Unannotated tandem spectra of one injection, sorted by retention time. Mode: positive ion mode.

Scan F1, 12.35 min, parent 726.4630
124.9998: 2, 184.0742: 28
313.2669: 2, 339.2903: 2
355.3064: 1, 367.1416: 1
383.1380: 1, 476.0741: 1
551.3369: 1, 569.0505: 1
587.5361: 1, 684.6290: 1
685.4368: 100, 686.4384: 43
687.3941: 2, 687.4399: 7
688.4395: 2, 723.4935: 1
723.5828: 3, 724.2345: 1
724.5903: 1, 726.4553: 2

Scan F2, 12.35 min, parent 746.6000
79.0509: 3, 132.1009: 6
184.0734: 100, 185.0784: 3
193.0334: 3, 194.1879: 3
307.2664: 3, 313.2747: 3
322.7194: 3, 339.2851: 3
435.7990: 3, 577.5131: 7
578.5163: 3, 592.3734: 3
603.5479: 14, 604.5361: 4
605.5615: 3, 609.4981: 4
743.4476: 3, 743.4972: 3
744.5424: 6, 746.5994: 26

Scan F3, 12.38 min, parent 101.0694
83.0473: 2, 88.9992: 3
90.9982: 4, 99.0039: 3
101.0688: 100

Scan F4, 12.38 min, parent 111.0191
78.9970: 16, 79.9934: 13
88.0038: 29, 97.0086: 100
98.0061: 43, 101.0080: 40
106.0134: 25, 109.0193: 45
111.0193: 21

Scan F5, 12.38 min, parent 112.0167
79.0003: 31, 83.9956: 22
88.0026: 86, 88.9995: 17
91.0061: 23, 97.0085: 53
98.0064: 100, 100.0170: 45
106.0130: 56, 107.0081: 19
109.0192: 47, 110.1355: 8

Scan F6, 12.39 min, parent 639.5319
95.0866: 5, 139.1085: 5
164.0077: 11, 188.1039: 4
197.1263: 4, 265.1356: 4
279.1828: 7, 310.2375: 5
317.2100: 5, 337.2451: 9
341.3075: 5, 496.3304: 5
496.8618: 7, 567.5437: 5
573.5238: 6, 599.4003: 4
614.9553: 6, 636.5084: 21
636.8726: 4, 637.4969: 8
637.5366: 15, 639.5350: 100

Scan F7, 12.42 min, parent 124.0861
115.9547: 1, 124.0862: 100

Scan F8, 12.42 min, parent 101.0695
100.0754: 15, 100.0924: 3
101.0690: 100, 101.1096: 7

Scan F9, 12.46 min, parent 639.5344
171.1377: 4, 201.1168: 6
217.1416: 6, 263.2040: 6
264.1515: 6, 265.2568: 5
279.2612: 6, 301.0235: 5
329.2498: 5, 342.2422: 10
342.2860: 5, 388.7565: 5
573.5250: 5, 597.3815: 6
599.4031: 6, 618.5477: 5
636.4387: 6, 636.5089: 29
637.4433: 8, 637.5178: 9
637.9266: 5, 639.5331: 100

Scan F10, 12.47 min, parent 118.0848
76.9314: 4, 118.0858: 100

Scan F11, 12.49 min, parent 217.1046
90.9739: 8, 131.0522: 8
133.9319: 10, 134.9323: 11
145.0891: 7, 151.9227: 4
184.1408: 7, 200.1089: 11
217.1059: 100

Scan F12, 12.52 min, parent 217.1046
146.0662: 9, 174.0961: 12
175.1125: 10, 176.0562: 8
176.9499: 6, 198.1126: 6
199.1230: 6, 200.1786: 10
215.1442: 7, 217.1028: 100

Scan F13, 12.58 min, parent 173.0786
106.0604: 5, 130.0629: 40
134.0656: 6, 139.9871: 7
158.0594: 6, 173.0805: 100

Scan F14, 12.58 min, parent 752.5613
81.0726: 12, 83.0839: 14
85.0989: 12, 107.0923: 12
181.1229: 13, 184.0730: 90
307.2954: 17, 334.0039: 11
361.2761: 91, 362.2814: 23
392.2949: 40, 393.2996: 15
410.2423: 15, 484.2866: 25
570.5268: 21, 577.5275: 31
578.5320: 12, 612.5368: 22
749.4765: 17, 749.5797: 18
750.5477: 14, 752.5657: 100

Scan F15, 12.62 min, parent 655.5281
125.1389: 3, 134.0276: 2
163.1462: 3, 256.0430: 2
265.2086: 2, 309.2932: 2
338.2007: 2, 339.2959: 2
346.2599: 3, 387.2350: 2
389.2362: 2, 429.3670: 2
437.4086: 2, 516.8686: 2
572.5237: 2, 617.5541: 7
635.6735: 2, 636.6176: 2
650.4260: 3, 652.1992: 2
653.5104: 9, 655.5311: 100

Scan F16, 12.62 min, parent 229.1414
130.0861: 7, 142.9944: 14
163.9634: 21, 184.8893: 10
186.9794: 10, 189.0815: 10
208.0109: 7, 211.1221: 9
229.1436: 100

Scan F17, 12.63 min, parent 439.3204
93.0712: 7, 172.9894: 5
173.0222: 53, 174.0249: 4
175.9859: 5, 195.0343: 7
214.9971: 5, 219.1233: 4
253.8493: 3, 265.2704: 6
266.2848: 5, 271.0156: 3
271.9811: 5, 321.0595: 5
355.1578: 6, 422.2746: 4
423.3622: 4, 434.9240: 6
436.4442: 9, 437.1825: 4
437.3084: 5, 439.3169: 100

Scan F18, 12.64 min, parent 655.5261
123.1173: 2, 134.0242: 4
190.9810: 3, 232.1423: 2
244.1710: 2, 245.2239: 4
319.2216: 2, 339.2849: 2
347.2534: 2, 355.2465: 2
382.2972: 2, 419.3990: 2
525.8631: 3, 571.5144: 4
574.3614: 3, 627.4297: 2
641.4344: 3, 647.7614: 2
651.9478: 2, 652.5040: 5
653.5077: 9, 655.5331: 100

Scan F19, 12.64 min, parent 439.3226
87.0431: 6, 131.0475: 5
158.0886: 5, 171.0131: 4
173.0213: 34, 184.0829: 5
189.1072: 7, 213.0397: 5
217.1983: 5, 223.0365: 3
226.0752: 4, 274.9926: 5
300.2877: 4, 321.3275: 4
358.1940: 4, 393.3342: 4
397.7491: 5, 401.2123: 4
436.3092: 5, 436.3943: 4
436.4463: 5, 439.3184: 100

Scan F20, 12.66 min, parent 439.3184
141.9858: 6, 149.1327: 5
173.0215: 93, 184.0705: 6
185.1325: 7, 196.1225: 8
251.0914: 7, 269.1320: 10
279.2344: 7, 293.1447: 8
310.1343: 6, 313.2753: 7
394.2048: 11, 402.0076: 7
418.2232: 8, 425.3548: 5
436.4147: 7, 437.1895: 8
437.2116: 10, 437.2586: 6
439.3189: 100

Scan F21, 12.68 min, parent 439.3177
173.0214: 46, 174.0210: 8
174.9852: 4, 181.1599: 2
194.0032: 3, 243.0702: 5
266.2852: 5, 268.8856: 4
277.1561: 6, 283.2650: 2
299.2137: 4, 299.8357: 4
313.2697: 4, 354.2585: 3
365.2038: 4, 396.7678: 5
420.2971: 5, 436.8065: 4
437.2321: 7, 437.3326: 5
439.3182: 100

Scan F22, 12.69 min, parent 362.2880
79.0496: 5, 95.0841: 7
106.0638: 100, 107.0679: 20
138.9782: 8, 163.0974: 4
179.0400: 6, 184.0639: 6
231.0619: 6, 261.0359: 4
264.2664: 5, 265.2553: 5
267.2655: 4, 296.2248: 6
309.1330: 5, 315.1461: 5
318.7050: 8, 328.0410: 5
338.8444: 4, 341.1890: 5
341.7341: 8, 360.2554: 6

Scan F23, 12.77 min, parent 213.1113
130.0842: 59, 187.1210: 8
213.1127: 100

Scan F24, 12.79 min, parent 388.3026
106.0648: 100, 107.0671: 5
117.9571: 4, 189.2350: 4
257.0217: 5, 283.1335: 8
306.2583: 7, 314.1104: 4
330.1245: 6, 338.3307: 7
341.0495: 7, 368.2947: 6
386.3006: 11

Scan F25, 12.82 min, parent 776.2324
184.0746: 80, 223.0593: 26
225.0438: 36, 281.0516: 16
285.0171: 31, 297.0838: 30
299.0622: 35, 301.0607: 18
355.0707: 39, 357.0725: 15
359.0366: 23, 360.0262: 21
371.1033: 100, 372.1046: 30
373.0963: 28, 429.0922: 17
445.1184: 22, 503.1010: 18
772.5710: 23, 773.5839: 19
774.5237: 22, 776.2367: 24

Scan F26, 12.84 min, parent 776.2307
184.0737: 96, 203.1834: 17
223.0661: 53, 225.0448: 25
281.0517: 20, 285.0123: 37
297.0847: 24, 299.0633: 42
301.0652: 20, 355.0710: 100
357.0698: 27, 359.0269: 35
371.1037: 57, 372.1049: 22
373.0982: 17, 429.0937: 33
430.1191: 18, 445.1228: 26
503.1133: 17, 773.5770: 32
774.5398: 30, 776.2349: 19

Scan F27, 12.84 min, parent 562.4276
188.1064: 5, 294.1139: 10
295.1250: 10, 308.1284: 26
322.1513: 6, 336.1632: 5
350.1725: 4, 351.1829: 6
365.1888: 6, 378.2015: 8
392.2217: 11, 406.2438: 4
434.2653: 4, 462.3041: 6
476.3188: 6, 547.3998: 7
559.3828: 12, 559.4261: 5
559.5165: 9, 560.3860: 6
560.5240: 10, 562.4270: 100

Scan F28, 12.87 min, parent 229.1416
119.9758: 8, 120.9725: 10
124.0866: 9, 127.0525: 10
129.9694: 7, 130.0854: 7
145.9539: 21, 148.1122: 10
158.9589: 5, 161.1054: 10
163.9625: 7, 172.0966: 6
184.8891: 8, 186.9196: 5
189.1113: 8, 189.1388: 8
193.1500: 7, 229.1412: 100

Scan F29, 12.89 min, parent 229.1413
124.0850: 7, 145.9520: 8
150.0443: 7, 162.1037: 8
163.9688: 6, 172.0848: 5
183.9551: 9, 186.0680: 6
187.0959: 10, 189.1129: 5
204.0932: 6, 210.9775: 4
229.1414: 100

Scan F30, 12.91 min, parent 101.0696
100.0731: 4, 100.1200: 4
101.0696: 100, 101.1104: 2

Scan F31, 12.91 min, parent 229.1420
102.0828: 10, 109.0617: 13
130.0872: 21, 135.0549: 14
148.0900: 16, 163.9655: 26
186.9850: 6, 188.1188: 19
189.1143: 13, 190.0995: 9
229.1431: 100

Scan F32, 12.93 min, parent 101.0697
79.9963: 4, 89.0004: 3
98.0057: 7, 99.0904: 5
101.0696: 100

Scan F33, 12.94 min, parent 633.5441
123.1161: 4, 125.0940: 4
179.1750: 5, 245.2279: 4
271.2230: 14, 285.0044: 4
285.2438: 6, 302.2614: 4
312.2991: 4, 323.2558: 11
335.3079: 8, 413.3469: 5
420.7706: 4, 493.4521: 4
575.8356: 4, 590.6954: 6
600.5492: 4, 616.4874: 6
630.5408: 5, 631.4033: 5
631.5275: 28, 633.5398: 100

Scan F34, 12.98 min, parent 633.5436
99.0765: 4, 123.1194: 3
235.0868: 3, 248.1627: 3
263.2393: 4, 271.2272: 16
272.2278: 7, 285.2446: 7
293.1940: 4, 294.1122: 5
323.2586: 7, 364.2564: 4
365.1602: 4, 421.1513: 4
493.4609: 6, 494.4564: 4
516.3862: 4, 585.5151: 4
630.4608: 5, 630.5540: 8
631.4922: 13, 633.5450: 100

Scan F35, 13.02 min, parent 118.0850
116.9674: 11, 117.9594: 18
118.0633: 6, 118.0851: 100
118.1271: 6

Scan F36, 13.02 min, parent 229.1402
90.9771: 6, 118.9701: 11
119.9748: 7, 141.9807: 6
145.9579: 12, 149.0682: 4
163.9634: 20, 164.9370: 4
165.9591: 7, 168.0666: 6
181.9790: 7, 182.1975: 8
184.8843: 5, 187.1043: 7
189.1120: 14, 199.0948: 11
211.0171: 6, 212.2305: 4
229.1418: 100

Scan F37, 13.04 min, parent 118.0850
76.9302: 5, 83.0487: 5
94.9441: 4, 104.9359: 5
118.0848: 100

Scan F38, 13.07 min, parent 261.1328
80.9427: 7, 127.0468: 8
146.0687: 16, 162.0852: 14
168.1478: 18, 210.8825: 20
219.0879: 14, 228.0111: 11
243.8892: 14, 256.0851: 11
256.2214: 12, 261.1336: 100

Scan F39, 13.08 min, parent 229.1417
119.9730: 7, 124.0871: 9
145.9491: 5, 163.9673: 24
170.8521: 12, 171.0694: 7
184.8894: 8, 187.9816: 6
188.1043: 8, 188.9071: 13
189.1160: 8, 190.1012: 8
229.1404: 100

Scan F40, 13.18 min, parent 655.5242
95.0846: 6, 106.0483: 9
135.1170: 6, 145.0623: 6
233.2303: 7, 283.2460: 6
293.1984: 7, 308.2630: 21
309.2711: 9, 325.2946: 7
326.2733: 15, 395.2903: 11
413.2957: 7, 550.4720: 6
562.4402: 6, 573.5360: 8
617.5494: 6, 620.5702: 6
637.5236: 18, 651.6927: 6
653.5071: 15, 655.5340: 100

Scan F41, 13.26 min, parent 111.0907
89.0022: 17, 97.0088: 40
101.0098: 14, 106.0173: 18
111.0901: 100

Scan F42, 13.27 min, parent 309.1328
251.1246: 9, 261.2304: 12
268.2990: 10, 280.9163: 10
305.1142: 5, 307.2204: 13
309.1302: 100

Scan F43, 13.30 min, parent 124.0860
84.0423: 1, 107.0576: 2
124.0861: 100

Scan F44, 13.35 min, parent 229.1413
118.9689: 7, 129.9714: 6
145.9530: 14, 146.9518: 6
157.0873: 7, 186.9790: 15
189.1130: 11, 229.1422: 100

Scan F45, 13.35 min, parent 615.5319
97.0638: 6, 101.0702: 6
123.1181: 6, 136.1013: 5
159.1147: 6, 186.1327: 5
191.1490: 6, 199.1486: 12
223.1330: 14, 249.2244: 7
297.1773: 5, 303.2401: 6
367.0864: 6, 372.3026: 5
469.4116: 5, 503.4822: 5
543.1979: 6, 573.5239: 15
597.4691: 8, 612.4978: 7
613.5024: 29, 615.5342: 100

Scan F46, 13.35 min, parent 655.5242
86.0918: 4, 104.0696: 4
135.1154: 4, 184.0281: 5
204.0988: 3, 231.1229: 4
308.2083: 5, 345.2382: 4
367.2874: 4, 384.7685: 7
427.3110: 6, 458.3040: 4
496.7501: 5, 606.4991: 5
634.4161: 6, 634.4811: 5
637.5121: 4, 648.9326: 4
652.5820: 5, 653.5078: 10
653.5970: 4, 655.5309: 100

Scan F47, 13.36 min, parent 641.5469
101.0687: 7, 137.1308: 14
169.0046: 8, 171.0163: 8
181.1542: 7, 193.1992: 7
230.0508: 7, 248.1346: 8
277.2027: 8, 312.2723: 10
325.3791: 7, 333.2038: 10
351.1829: 7, 359.2166: 7
372.4435: 9, 496.4626: 7
619.0233: 9, 624.4264: 7
639.4277: 18, 639.5355: 62
639.6078: 13, 641.5425: 100

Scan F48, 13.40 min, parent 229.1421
101.0772: 9, 119.9746: 7
142.9886: 6, 145.9534: 18
150.0585: 6, 163.9656: 6
184.8831: 6, 189.1129: 7
212.0943: 7, 229.1412: 100

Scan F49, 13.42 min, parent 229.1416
90.9742: 4, 119.9755: 13
128.9567: 4, 131.0630: 4
145.9555: 8, 161.0829: 5
163.9637: 3, 184.8780: 6
186.9796: 13, 187.9776: 2
189.1021: 3, 204.0975: 4
211.1252: 3, 213.1142: 6
229.1404: 100

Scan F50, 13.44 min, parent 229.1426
80.9459: 6, 129.9658: 6
145.9354: 4, 161.0199: 8
163.9301: 4, 163.9621: 4
169.9896: 5, 172.0837: 3
174.1064: 5, 181.9764: 4
185.0604: 9, 186.9570: 6
186.9823: 18, 189.1161: 12
189.9741: 6, 229.1425: 100

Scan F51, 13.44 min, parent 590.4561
95.0846: 6, 97.0965: 5
216.9270: 5, 278.1211: 7
293.1109: 5, 294.1096: 8
295.1192: 9, 308.1327: 9
310.3046: 5, 322.1613: 6
352.2552: 8, 392.2239: 6
420.2513: 8, 468.7454: 5
546.3997: 5, 574.4266: 5
575.4396: 7, 576.4395: 8
587.4706: 5, 587.5499: 100
588.5490: 58, 590.4565: 87

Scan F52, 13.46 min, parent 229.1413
118.9628: 7, 137.9896: 4
140.1043: 11, 149.0579: 9
161.0175: 8, 167.0835: 8
184.8898: 6, 186.9839: 14
187.9873: 9, 188.9250: 4
211.1201: 6, 229.1415: 100

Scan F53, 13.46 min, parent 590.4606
121.0981: 4, 124.0101: 4
188.1084: 5, 278.1161: 5
294.1102: 6, 295.1248: 9
308.1267: 15, 309.1359: 7
352.2552: 5, 364.1944: 7
392.2345: 5, 406.2394: 5
420.2514: 8, 574.4254: 4
576.4213: 5, 576.4579: 4
585.8381: 4, 587.4557: 6
587.5496: 100, 588.4579: 4
588.5546: 48, 590.4578: 85

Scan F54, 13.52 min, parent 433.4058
90.9724: 5, 143.0834: 5
158.9607: 3, 179.9973: 6
207.1020: 6, 214.1294: 4
225.0449: 4, 238.9655: 4
294.1125: 7, 300.7955: 5
301.1733: 2, 368.9677: 7
399.3360: 4, 408.3408: 11
415.2283: 6, 427.3065: 6
427.8146: 11, 431.1849: 8
431.2792: 5, 433.4081: 100

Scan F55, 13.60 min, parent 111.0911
78.9991: 22, 88.0034: 43
89.0018: 17, 100.9491: 27
105.9957: 27, 106.0117: 22
111.0944: 100

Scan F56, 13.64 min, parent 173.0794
130.0643: 10, 173.0788: 100

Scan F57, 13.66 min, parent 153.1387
112.0847: 5, 153.1386: 100

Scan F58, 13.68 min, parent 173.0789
130.0595: 6, 133.9274: 10
173.0783: 100

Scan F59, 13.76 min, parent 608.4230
111.1167: 4, 183.1371: 4
193.1550: 4, 307.1239: 3
327.2948: 3, 330.3413: 4
462.8994: 3, 492.5411: 5
561.5205: 3, 562.5318: 3
565.2080: 4, 567.2220: 4
589.5228: 3, 594.3844: 3
605.4186: 13, 605.5225: 5
605.5485: 5, 606.0220: 3
606.3859: 3, 606.4544: 6
606.5724: 3, 608.4197: 100

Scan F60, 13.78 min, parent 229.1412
119.9771: 11, 146.9681: 15
162.0430: 5, 163.9648: 9
172.0886: 13, 181.9740: 13
199.8969: 14, 200.0665: 9
204.1040: 10, 211.1290: 12
229.1434: 100

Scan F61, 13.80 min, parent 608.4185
128.0623: 3, 159.1153: 3
173.0932: 3, 220.9545: 3
236.2326: 3, 268.2957: 3
283.2756: 3, 341.2812: 3
370.2369: 4, 388.6906: 4
527.3726: 3, 548.5211: 4
560.4625: 4, 565.0453: 3
592.7485: 3, 604.3990: 3
605.5654: 5, 606.3500: 5
606.4669: 4, 606.5331: 3
606.6154: 4, 608.4183: 100

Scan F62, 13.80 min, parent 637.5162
195.1534: 9, 248.1646: 7
250.8721: 6, 292.2915: 6
298.3145: 8, 306.8712: 6
330.2185: 8, 330.2555: 31
344.3266: 6, 362.9371: 6
393.2357: 6, 533.2706: 6
567.5088: 6, 571.5505: 8
579.4117: 8, 620.6284: 6
633.5645: 6, 634.4447: 100
634.5197: 13, 635.4459: 49
635.4932: 40, 637.5218: 89

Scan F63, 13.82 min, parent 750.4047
132.0918: 3, 184.0704: 3
216.9376: 3, 244.1787: 4
269.0950: 4, 442.1754: 3
521.2197: 3, 631.4288: 3
653.3297: 3, 677.3217: 3
693.3442: 11, 694.3625: 4
695.3554: 8, 696.3477: 3
709.3821: 100, 710.3837: 36
711.3820: 55, 712.3790: 16
712.4316: 4, 713.3866: 4
747.4629: 3, 747.5767: 3

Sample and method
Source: Mus musculus
Instrument: maXis
Study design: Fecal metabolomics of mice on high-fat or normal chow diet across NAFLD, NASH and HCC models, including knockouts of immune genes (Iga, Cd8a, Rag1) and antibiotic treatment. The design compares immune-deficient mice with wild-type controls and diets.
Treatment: normal chow diet
Health: NASH, adenomas, no IgA
Strain: C57Bl/6
Antibiotics: none
Material: feces
Extract: ethanol-water (9:1)
Method: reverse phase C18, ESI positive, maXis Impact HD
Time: 11 months
Genotype: Iga knockout
Data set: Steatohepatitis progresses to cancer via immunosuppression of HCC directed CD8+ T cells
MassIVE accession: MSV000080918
